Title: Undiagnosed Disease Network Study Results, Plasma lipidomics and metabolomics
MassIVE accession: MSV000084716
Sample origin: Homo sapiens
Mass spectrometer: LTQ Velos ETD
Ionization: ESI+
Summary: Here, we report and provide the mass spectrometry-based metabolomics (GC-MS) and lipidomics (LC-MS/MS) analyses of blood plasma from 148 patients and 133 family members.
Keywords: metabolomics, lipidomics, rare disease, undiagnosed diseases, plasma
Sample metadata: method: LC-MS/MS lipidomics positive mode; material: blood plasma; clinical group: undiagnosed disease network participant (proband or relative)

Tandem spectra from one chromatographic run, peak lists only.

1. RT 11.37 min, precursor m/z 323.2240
|mz|relative abundance|
|-----|-----|
|323.226|999|
|306.227|116|
|305.251|522|
|295.161|85|
|289.224|47|
|281.172|66|
|277.194|82|
|265.109|94|
|264.213|118|
|262.246|35|
|252.263|34|
|249.302|42|
|235.210|72|
|208.201|66|
|207.227|30|
|193.023|43|
|151.085|56|
|140.111|77|

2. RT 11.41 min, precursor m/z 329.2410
|mz|relative abundance|
|-----|-----|
|311.210|657|
|294.179|188|
|287.259|62|
|285.078|118|
|275.111|123|
|269.255|165|
|258.038|58|
|255.075|123|
|253.073|999|
|251.092|649|
|244.052|66|
|213.187|74|
|199.241|86|
|187.119|107|
|174.983|83|
|170.956|91|
|129.086|55|
|116.862|58|

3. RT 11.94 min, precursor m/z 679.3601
|mz|relative abundance|
|-----|-----|
|662.576|999|
|661.593|563|
|648.160|85|
|622.596|132|
|621.442|205|
|595.408|109|
|594.007|166|
|590.876|78|
|576.075|83|
|567.355|85|
|539.092|61|
|491.953|101|
|475.502|81|
|364.323|65|
|363.155|120|
|335.356|82|
|300.836|332|
|291.184|118|

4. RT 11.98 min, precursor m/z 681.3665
|mz|relative abundance|
|-----|-----|
|673.019|364|
|664.462|67|
|663.568|200|
|661.115|96|
|650.369|98|
|639.453|101|
|625.421|72|
|623.440|96|
|622.403|999|
|621.271|434|
|599.318|141|
|596.150|63|
|561.446|89|
|546.888|114|
|518.473|76|
|500.537|213|
|263.312|51|
|262.279|251|

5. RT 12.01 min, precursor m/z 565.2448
|mz|relative abundance|
|-----|-----|
|509.172|999|
|453.109|71|
|335.136|184|
|279.085|76|
|271.198|121|
|241.185|43|
|215.111|40|

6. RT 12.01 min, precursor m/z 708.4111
|mz|relative abundance|
|-----|-----|
|621.310|999|
|581.202|51|
|565.246|116|
|509.186|266|
|419.038|44|
|383.794|41|
|335.176|60|
|283.956|45|
|247.816|41|

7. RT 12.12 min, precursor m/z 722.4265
|mz|relative abundance|
|-----|-----|
|705.676|999|
|704.919|350|
|703.815|33|
|681.084|33|
|678.717|63|
|663.166|93|
|662.376|68|
|661.618|164|
|659.161|50|
|641.124|128|
|637.662|117|
|627.257|36|
|583.308|54|
|579.524|72|
|417.068|62|
|341.179|40|
|184.080|74|
|177.101|36|

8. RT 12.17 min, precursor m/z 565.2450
|mz|relative abundance|
|-----|-----|
|509.224|999|
|453.178|75|
|335.194|227|
|279.187|63|
|271.212|130|
|241.265|46|
|215.158|59|

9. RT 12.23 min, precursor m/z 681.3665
|mz|relative abundance|
|-----|-----|
|673.238|999|
|664.400|154|
|663.273|186|
|641.995|85|
|623.447|275|
|622.414|98|
|621.175|92|
|620.328|97|
|600.408|98|
|599.060|174|
|597.284|189|
|596.315|175|
|547.261|109|
|510.105|69|
|501.549|67|
|488.421|77|
|416.700|99|
|262.320|196|

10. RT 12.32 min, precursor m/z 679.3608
|mz|relative abundance|
|-----|-----|
|662.588|999|
|661.526|747|
|657.156|70|
|644.476|61|
|643.312|67|
|621.455|137|
|619.475|170|
|611.300|200|
|603.323|65|
|597.408|205|
|595.103|116|
|594.182|290|
|579.509|58|
|557.364|55|
|516.386|56|
|385.268|68|
|220.097|58|
|184.122|56|

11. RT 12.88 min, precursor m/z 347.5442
|mz|relative abundance|
|-----|-----|
|291.114|999|
|262.979|76|
|247.925|46|
|235.051|687|
|204.940|53|
|128.953|251|
|127.085|61|
|109.866|52|
|104.992|163|

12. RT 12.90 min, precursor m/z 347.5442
|mz|relative abundance|
|-----|-----|
|331.364|60|
|330.344|66|
|329.387|141|
|311.359|39|
|303.895|31|
|292.112|125|
|291.162|999|
|289.160|69|
|287.232|33|
|274.250|42|
|264.962|42|
|263.070|130|
|262.234|138|
|175.082|34|
|108.121|32|

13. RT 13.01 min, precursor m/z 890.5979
|mz|relative abundance|
|-----|-----|
|881.235|210|
|872.472|239|
|846.339|191|
|838.832|191|
|834.123|163|
|833.368|252|
|832.343|159|
|831.402|282|
|830.512|268|
|828.003|262|
|809.401|186|
|808.771|355|
|806.502|318|
|805.403|999|
|785.350|196|
|741.271|181|
|625.506|175|
|429.748|211|

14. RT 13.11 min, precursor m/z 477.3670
|mz|relative abundance|
|-----|-----|
|460.317|999|
|459.316|883|
|436.047|203|
|434.125|181|
|420.085|375|
|419.233|647|
|418.017|191|
|417.149|410|
|415.037|271|
|395.056|237|
|392.943|208|
|392.067|474|
|371.216|162|
|357.261|369|
|351.000|241|
|343.149|172|
|301.134|375|
|128.964|155|

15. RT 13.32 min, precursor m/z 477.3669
|mz|relative abundance|
|-----|-----|
|471.375|133|
|468.950|222|
|460.289|716|
|459.334|999|
|455.105|152|
|435.412|138|
|433.132|148|
|419.963|416|
|419.108|653|
|417.019|174|
|401.175|207|
|395.011|319|
|379.119|239|
|371.213|175|
|365.326|130|
|351.281|143|
|301.321|320|
|129.084|322|

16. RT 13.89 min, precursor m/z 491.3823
|mz|relative abundance|
|-----|-----|
|491.389|240|
|473.420|246|
|371.161|941|
|357.147|696|
|319.260|236|
|250.302|291|
|224.199|354|
|179.026|966|
|164.920|436|
|137.999|366|
|133.085|738|
|128.953|999|
|95.097|229|

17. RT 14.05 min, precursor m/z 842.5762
|mz|relative abundance|
|-----|-----|
|824.632|399|
|812.163|164|
|798.381|150|
|783.624|792|
|782.647|542|
|775.023|149|
|760.517|211|
|757.666|999|
|705.932|158|
|702.684|223|
|701.783|121|
|698.931|102|
|665.718|123|
|659.643|184|
|657.682|176|
|586.493|164|
|538.109|124|
|373.136|145|

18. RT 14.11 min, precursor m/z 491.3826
|mz|relative abundance|
|-----|-----|
|483.522|569|
|482.820|999|
|475.188|35|
|473.421|398|
|435.350|73|
|433.057|93|
|431.915|56|
|431.026|59|
|423.251|41|
|408.999|69|
|406.912|88|
|406.152|72|
|371.166|38|
|341.359|30|
|239.114|42|
|133.085|43|

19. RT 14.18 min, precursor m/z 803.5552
|mz|relative abundance|
|-----|-----|
|221.180|102|
|220.177|547|
|219.174|758|
|185.076|113|
|184.073|999|

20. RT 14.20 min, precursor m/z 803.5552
|mz|relative abundance|
|-----|-----|
|786.439|327|
|785.384|86|
|730.596|76|
|729.714|39|
|221.108|180|
|220.123|714|
|219.118|999|
|204.158|50|
|203.166|74|
|184.078|36|

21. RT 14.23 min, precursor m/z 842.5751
|mz|relative abundance|
|-----|-----|
|824.549|390|
|822.193|123|
|798.188|140|
|795.852|110|
|784.586|535|
|783.542|999|
|780.192|104|
|760.346|256|
|757.633|664|
|756.913|364|
|727.433|174|
|725.024|136|
|724.257|235|
|722.536|147|
|673.756|192|
|505.352|146|
|463.090|180|
|361.158|185|

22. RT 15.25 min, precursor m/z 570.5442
|mz|relative abundance|
|-----|-----|
|553.323|83|
|496.597|137|
|488.214|43|
|485.143|43|
|328.351|155|
|273.334|59|
|272.270|999|
|271.277|77|
|254.267|246|
|225.181|441|
|207.209|42|
|172.150|40|
|158.197|36|
|151.149|47|
|149.107|64|
|135.067|71|
|123.134|72|
|121.107|40|

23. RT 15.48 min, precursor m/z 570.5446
|mz|relative abundance|
|-----|-----|
|570.551|727|
|514.432|67|
|496.520|116|
|328.283|129|
|272.247|999|
|271.270|67|
|254.239|209|
|225.164|460|
|207.222|37|
|172.152|31|
|158.191|39|
|149.144|44|
|137.113|54|
|135.045|102|
|123.069|55|
|121.021|47|

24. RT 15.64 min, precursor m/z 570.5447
|mz|relative abundance|
|-----|-----|
|514.521|60|
|328.402|122|
|272.340|999|
|225.258|422|
|207.237|44|
|151.145|35|
|149.156|58|
|137.139|55|
|135.136|82|
|123.091|53|

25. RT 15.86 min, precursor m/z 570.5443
|mz|relative abundance|
|-----|-----|
|496.581|136|
|328.354|138|
|272.315|999|
|254.298|231|
|225.212|467|
|207.244|35|
|163.135|38|
|158.159|34|
|153.131|32|
|149.138|57|
|137.107|47|
|135.113|89|
|123.088|52|
|121.055|47|

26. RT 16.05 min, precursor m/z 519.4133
|mz|relative abundance|
|-----|-----|
|510.689|53|
|502.304|62|
|501.456|999|
|500.513|72|
|489.828|38|
|488.867|48|
|461.308|43|
|459.663|45|
|393.228|98|
|392.452|45|
|280.353|74|
|263.203|201|
|262.199|245|

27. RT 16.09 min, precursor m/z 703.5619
|mz|relative abundance|
|-----|-----|
|685.583|40|
|684.550|103|
|186.016|34|
|185.025|206|
|184.010|999|

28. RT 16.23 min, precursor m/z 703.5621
|mz|relative abundance|
|-----|-----|
|685.728|89|
|684.654|35|
|186.056|108|
|185.060|255|
|184.091|999|

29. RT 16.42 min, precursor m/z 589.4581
|mz|relative abundance|
|-----|-----|
|572.502|76|
|571.676|101|
|571.014|56|
|555.411|31|
|553.225|53|
|531.918|56|
|531.309|999|
|529.098|73|
|507.153|107|
|469.392|58|
|444.171|49|
|431.492|36|
|425.105|39|
|385.366|55|
|322.293|42|

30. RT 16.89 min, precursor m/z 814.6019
|mz|relative abundance|
|-----|-----|
|755.458|95|
|631.466|999|
|609.486|204|
|579.510|43|
|352.115|36|
|316.766|34|
|264.247|35|
|184.073|778|
|173.021|44|
|157.799|45|
|146.982|363|
|114.875|32|
|101.932|35|

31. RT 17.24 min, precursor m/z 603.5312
|mz|relative abundance|
|-----|-----|
|547.597|121|
|529.479|240|
|341.257|113|
|319.212|999|
|301.194|84|
|267.192|353|
|263.262|900|
|249.250|148|
|245.165|222|
|189.104|90|
|177.086|132|
|175.097|162|
|163.144|153|
|161.098|124|
|149.079|148|
|147.033|104|
|137.037|89|
|135.031|116|

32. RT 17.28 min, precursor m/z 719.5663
|mz|relative abundance|
|-----|-----|
|701.637|165|
|595.543|263|
|184.079|999|

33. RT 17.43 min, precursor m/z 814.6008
|mz|relative abundance|
|-----|-----|
|756.675|805|
|756.052|68|
|673.662|162|
|672.705|35|
|629.629|999|
|628.660|164|
|627.631|129|
|502.366|37|

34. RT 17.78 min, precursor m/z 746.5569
|mz|relative abundance|
|-----|-----|
|622.529|112|
|362.232|45|
|186.042|89|
|185.010|282|
|184.035|999|

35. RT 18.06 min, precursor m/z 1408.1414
|mz|relative abundance|
|-----|-----|
|888.700|172|
|887.732|717|
|886.774|519|
|718.680|39|
|717.707|35|
|705.630|202|
|704.657|999|
|703.729|884|
|686.685|34|

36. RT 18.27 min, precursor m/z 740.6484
|mz|relative abundance|
|-----|-----|
|722.758|73|
|721.736|117|
|710.814|122|
|186.080|52|
|185.080|208|
|184.084|999|

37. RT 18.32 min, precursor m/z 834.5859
|mz|relative abundance|
|-----|-----|
|752.698|89|
|747.453|32|
|649.536|106|
|186.016|56|
|184.986|200|
|183.997|999|

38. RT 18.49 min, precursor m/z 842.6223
|mz|relative abundance|
|-----|-----|
|805.675|332|
|804.615|999|
|784.633|894|
|783.815|220|
|184.142|77|

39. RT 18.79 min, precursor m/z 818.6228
|mz|relative abundance|
|-----|-----|
|780.681|142|
|760.656|199|
|759.676|33|
|184.026|999|

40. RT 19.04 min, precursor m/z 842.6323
|mz|relative abundance|
|-----|-----|
|783.490|157|
|659.498|999|
|637.518|183|
|184.073|400|
|146.981|331|

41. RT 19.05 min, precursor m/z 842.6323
|mz|relative abundance|
|-----|-----|
|784.675|418|
|783.575|999|
|659.636|153|

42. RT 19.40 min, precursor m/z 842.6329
|mz|relative abundance|
|-----|-----|
|784.630|999|
|783.582|464|
|782.556|85|
|550.440|62|
|184.085|224|

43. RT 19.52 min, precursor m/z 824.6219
|mz|relative abundance|
|-----|-----|
|824.621|76|
|807.678|30|
|806.798|46|
|794.759|43|
|780.851|32|
|766.548|233|
|765.547|657|
|764.599|62|
|641.556|60|
|186.109|84|
|185.011|226|
|184.026|999|

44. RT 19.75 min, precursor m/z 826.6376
|mz|relative abundance|
|-----|-----|
|808.715|90|
|804.695|66|
|796.449|97|
|795.670|108|
|794.628|159|
|791.673|70|
|768.552|999|
|767.512|739|
|766.538|173|
|765.713|114|
|734.706|67|
|643.606|212|
|641.726|277|
|589.654|74|
|464.433|80|
|463.498|70|
|462.408|116|
|184.008|374|

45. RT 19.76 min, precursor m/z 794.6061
|mz|relative abundance|
|-----|-----|
|736.481|150|
|735.531|602|
|612.527|48|
|611.550|166|
|184.998|40|
|184.072|999|

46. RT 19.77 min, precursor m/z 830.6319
|mz|relative abundance|
|-----|-----|
|771.553|247|
|647.559|999|
|646.550|128|
|625.513|41|
|504.342|42|
|445.268|119|
|423.222|37|
|185.076|96|
|184.073|901|
|146.981|235|
|104.107|44|

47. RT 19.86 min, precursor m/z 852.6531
|mz|relative abundance|
|-----|-----|
|834.744|87|
|833.920|79|
|832.821|94|
|823.791|53|
|816.941|42|
|795.797|44|
|794.723|999|
|793.712|560|
|792.727|114|
|790.710|47|
|770.699|45|
|711.689|188|
|669.648|126|
|611.608|94|
|585.572|51|
|464.433|79|
|343.321|51|
|184.180|44|

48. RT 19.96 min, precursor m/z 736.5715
|mz|relative abundance|
|-----|-----|
|186.077|104|
|185.076|249|
|184.073|999|

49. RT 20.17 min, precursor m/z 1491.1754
|mz|relative abundance|
|-----|-----|
|943.624|999|
|774.619|86|
|760.611|819|
|745.672|31|
|731.597|561|

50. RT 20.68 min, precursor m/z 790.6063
|mz|relative abundance|
|-----|-----|
|187.081|71|
|186.077|351|
|185.077|396|
|184.073|999|

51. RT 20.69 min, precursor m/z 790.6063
|mz|relative abundance|
|-----|-----|
|186.990|56|
|186.024|380|
|185.018|419|
|184.033|999|

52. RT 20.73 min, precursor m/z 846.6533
|mz|relative abundance|
|-----|-----|
|809.743|257|
|808.716|999|
|788.810|634|
|787.709|207|
|184.075|879|

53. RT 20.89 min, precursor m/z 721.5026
|mz|relative abundance|
|-----|-----|
|681.289|62|
|676.921|46|
|676.166|63|
|662.683|55|
|577.528|52|
|436.325|55|
|288.054|48|
|280.298|145|
|253.831|46|
|235.873|51|
|221.081|54|
|205.001|60|
|186.076|99|
|185.077|183|
|184.073|999|
|110.847|43|

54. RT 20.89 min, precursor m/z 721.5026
|mz|relative abundance|
|-----|-----|
|677.568|31|
|663.635|273|
|600.197|82|
|597.745|227|
|596.765|128|
|579.546|38|
|567.632|37|
|505.450|32|
|480.495|58|
|435.263|53|
|281.340|157|
|185.149|147|
|184.080|999|

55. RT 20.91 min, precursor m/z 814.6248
|mz|relative abundance|
|-----|-----|
|184.978|92|
|184.004|999|

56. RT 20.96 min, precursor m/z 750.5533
|mz|relative abundance|
|-----|-----|
|626.517|114|
|604.536|67|
|186.077|86|
|185.077|208|
|184.073|999|
|146.981|201|

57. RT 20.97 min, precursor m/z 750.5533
|mz|relative abundance|
|-----|-----|
|732.758|33|
|707.683|76|
|706.653|62|
|663.541|266|
|626.612|904|
|625.621|999|
|607.455|36|
|604.758|43|
|603.698|38|
|392.365|70|
|390.321|127|
|387.332|39|
|364.357|92|
|186.026|31|
|185.066|218|
|184.099|956|

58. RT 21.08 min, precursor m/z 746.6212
|mz|relative abundance|
|-----|-----|
|728.797|48|
|727.689|53|
|605.627|158|
|604.649|52|
|185.093|136|
|184.078|999|

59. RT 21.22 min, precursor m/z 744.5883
|mz|relative abundance|
|-----|-----|
|685.522|57|
|684.542|157|
|603.554|640|
|504.311|79|
|184.063|999|

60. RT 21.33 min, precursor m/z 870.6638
|mz|relative abundance|
|-----|-----|
|811.560|156|
|769.417|48|
|751.517|55|
|710.928|50|
|687.555|152|
|669.867|41|
|527.366|46|
|370.930|38|
|347.732|47|
|334.175|39|
|307.994|41|
|257.878|39|
|196.095|43|
|184.073|999|
|176.024|40|
|149.185|41|
|146.981|243|

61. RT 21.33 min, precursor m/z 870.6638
|mz|relative abundance|
|-----|-----|
|870.655|146|
|812.614|427|
|811.597|999|
|810.931|86|
|751.507|41|
|687.553|95|
|490.334|43|

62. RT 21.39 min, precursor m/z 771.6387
|mz|relative abundance|
|-----|-----|
|753.667|104|
|712.549|86|
|711.566|320|
|710.596|50|
|630.606|65|
|184.042|999|

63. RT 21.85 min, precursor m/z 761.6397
|mz|relative abundance|
|-----|-----|
|743.811|113|
|742.677|76|
|186.058|60|
|185.075|229|
|184.076|999|

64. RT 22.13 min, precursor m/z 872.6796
|mz|relative abundance|
|-----|-----|
|855.571|37|
|854.615|30|
|843.260|206|
|842.352|558|
|836.741|87|
|834.747|40|
|833.692|143|
|826.619|32|
|814.704|853|
|813.687|999|
|812.545|120|
|790.677|106|
|787.990|39|
|689.613|79|
|309.317|78|
|184.019|209|

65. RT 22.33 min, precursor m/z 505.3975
|mz|relative abundance|
|-----|-----|
|497.505|260|
|496.902|999|
|496.102|59|
|488.571|38|
|487.511|140|

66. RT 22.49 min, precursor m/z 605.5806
|mz|relative abundance|
|-----|-----|
|588.621|999|
|570.661|927|
|569.754|62|
|346.410|689|
|300.361|37|
|299.312|831|

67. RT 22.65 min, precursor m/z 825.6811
|mz|relative abundance|
|-----|-----|
|807.707|214|
|766.627|240|
|765.661|241|
|764.728|44|
|184.018|999|

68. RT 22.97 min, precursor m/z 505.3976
|mz|relative abundance|
|-----|-----|
|497.512|290|
|496.877|999|
|488.459|51|
|487.438|85|
|426.480|35|

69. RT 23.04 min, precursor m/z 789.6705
|mz|relative abundance|
|-----|-----|
|771.779|71|
|770.798|151|
|185.101|187|
|184.139|999|

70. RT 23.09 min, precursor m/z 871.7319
|mz|relative abundance|
|-----|-----|
|853.845|141|
|828.781|68|
|825.666|82|
|813.770|419|
|812.643|990|
|811.961|56|
|787.814|164|
|766.604|62|
|748.984|73|
|737.599|61|
|688.620|999|
|633.554|85|
|607.245|56|
|601.330|74|
|588.049|76|
|587.416|65|
|528.369|157|
|268.100|100|

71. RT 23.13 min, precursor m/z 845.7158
|mz|relative abundance|
|-----|-----|
|836.887|487|
|836.135|339|
|827.780|590|
|816.820|841|
|816.190|735|
|788.948|103|
|786.743|426|
|662.769|355|
|657.824|138|
|633.997|143|
|631.660|121|
|630.727|294|
|607.504|370|
|542.882|99|
|531.485|96|
|461.524|230|
|460.395|206|
|184.034|999|

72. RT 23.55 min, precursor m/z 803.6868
|mz|relative abundance|
|-----|-----|
|785.738|72|
|784.805|161|
|186.055|30|
|185.004|186|
|184.089|999|

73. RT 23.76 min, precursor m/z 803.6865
|mz|relative abundance|
|-----|-----|
|803.686|40|
|785.755|67|
|784.729|157|
|185.011|173|
|184.051|999|

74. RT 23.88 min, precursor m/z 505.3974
|mz|relative abundance|
|-----|-----|
|497.518|296|
|496.889|999|
|495.978|51|
|488.383|78|
|487.556|126|
|469.425|52|
|445.372|37|
|370.849|37|
